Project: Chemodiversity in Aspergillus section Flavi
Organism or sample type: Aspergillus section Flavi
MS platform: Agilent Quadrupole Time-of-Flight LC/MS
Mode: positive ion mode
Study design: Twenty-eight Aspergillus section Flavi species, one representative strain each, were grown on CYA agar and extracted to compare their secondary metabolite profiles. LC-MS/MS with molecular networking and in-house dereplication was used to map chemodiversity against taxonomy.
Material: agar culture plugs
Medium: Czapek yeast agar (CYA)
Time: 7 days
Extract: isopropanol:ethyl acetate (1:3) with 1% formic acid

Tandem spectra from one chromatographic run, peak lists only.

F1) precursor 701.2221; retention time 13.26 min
{"productMz": [175.0398,317.0819,403.0780,411.1183,450.0698,464.0829,467.0863,467.1066,469.0931,479.0714,483.1038,495.0676,495.1056,496.0769,509.0566,510.0970,511.1006,521.0846,524.0731,539.0966,540.1014,557.1141],
 "intensity": [6,4,4,5,4,4,4,4,5,9,6,4,27,4,6,3,40,5,5,100,3,4]}

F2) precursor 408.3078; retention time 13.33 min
{"productMz": [48.0410,81.0172,95.0324,102.0894,150.0896,164.1013,187.2255,206.1510,220.1639,221.1744,248.1598,250.1766,266.1724,309.1744,362.3000,367.2101,383.8962],
 "intensity": [2,23,2,7,4,5,4,10,10,100,6,61,43,4,11,7,3]}

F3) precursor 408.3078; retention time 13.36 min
{"productMz": [57.0697,81.0181,94.0265,95.0340,108.0415,123.0650,131.0008,136.0728,137.0801,150.0884,164.1041,178.1192,192.1360,193.8758,206.1506,221.1733,250.1779,275.7749,309.2291],
 "intensity": [7,100,32,9,7,16,4,12,9,16,9,21,10,3,23,12,87,2,3]}

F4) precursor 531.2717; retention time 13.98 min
{"productMz": [43.0186,59.0599,119.0843,133.0642,167.1410,396.2166,414.7172],
 "intensity": [4,26,100,18,15,11,6]}

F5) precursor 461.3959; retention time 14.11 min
{"productMz": [102.0892,115.0870,133.0839,133.1417,179.0392,181.9498,261.9449,399.1095,458.8937,459.2119,461.3984],
 "intensity": [1,17,18,1,7,10,6,1,1,3,100]}

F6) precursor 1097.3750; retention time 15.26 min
{"productMz": [163.0982,416.7377,602.2339,629.2694,780.5588,809.1462,809.2795,809.7908,810.1386,953.2610,953.7787,954.0585,954.2653,961.8544,1091.1354,1097.3741],
 "intensity": [4,2,2,3,1,27,1,1,4,50,2,2,6,1,1,100]}

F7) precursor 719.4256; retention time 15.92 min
{"productMz": [166.8384,197.0782,197.1217,197.1879,297.1313,365.1210,437.1949,463.2223,473.2846,473.3105,579.6403,717.4730,719.4235],
 "intensity": [16,75,5,2,16,59,7,29,11,3,7,5,100]}

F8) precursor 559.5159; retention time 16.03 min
{"productMz": [59.0622,414.6964,436.9397,530.4788,559.5206],
 "intensity": [3,1,1,5,100]}

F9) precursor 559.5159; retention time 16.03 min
{"productMz": [59.0600,59.0755,59.0876,90.0644,320.1964,359.1443,555.4969,557.3465,559.5191],
 "intensity": [23,3,1,3,1,7,1,6,100]}

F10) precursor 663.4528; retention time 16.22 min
{"productMz": [57.0693,327.0789,383.1401,439.2030,440.2091,495.2661,496.2689,551.3298,663.4609],
 "intensity": [14,12,28,63,3,100,8,16,2]}

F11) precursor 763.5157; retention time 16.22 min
{"productMz": [59.0600,60.0439,101.0706],
 "intensity": [28,15,100]}

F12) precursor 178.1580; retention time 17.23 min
{"productMz": [56.0483,134.0930,149.1199,149.8262,178.1605],
 "intensity": [18,24,22,6,100]}

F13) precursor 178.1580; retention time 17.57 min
{"productMz": [74.0601,74.0918,74.1067,134.0934,178.1572],
 "intensity": [32,2,1,43,100]}

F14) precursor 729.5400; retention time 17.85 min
{"productMz": [119.0426,278.7782,313.2165,313.2777,317.6721,319.2234,319.2815,329.8898,345.2021,357.2003,358.2864,428.2916,428.3649,429.2968,429.3471,449.3004,571.4500,601.3783,656.6097,688.0086,729.5417],
 "intensity": [25,3,19,2,3,69,3,2,12,31,11,100,3,39,2,35,14,30,8,4,29]}

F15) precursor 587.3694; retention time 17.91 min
{"productMz": [90.9749,123.0800,160.8849,257.0803,530.6785,583.1795,585.0693,587.3718],
 "intensity": [34,45,4,100,6,32,7,27]}

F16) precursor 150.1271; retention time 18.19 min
{"productMz": [133.0756,150.1281],
 "intensity": [18,100]}

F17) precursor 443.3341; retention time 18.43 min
{"productMz": [159.1472,272.9258,305.2313,443.3349],
 "intensity": [12,6,3,100]}

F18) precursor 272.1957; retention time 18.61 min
{"productMz": [45.0434,88.0759,185.1281,185.1796,272.1969],
 "intensity": [5,23,29,1,100]}
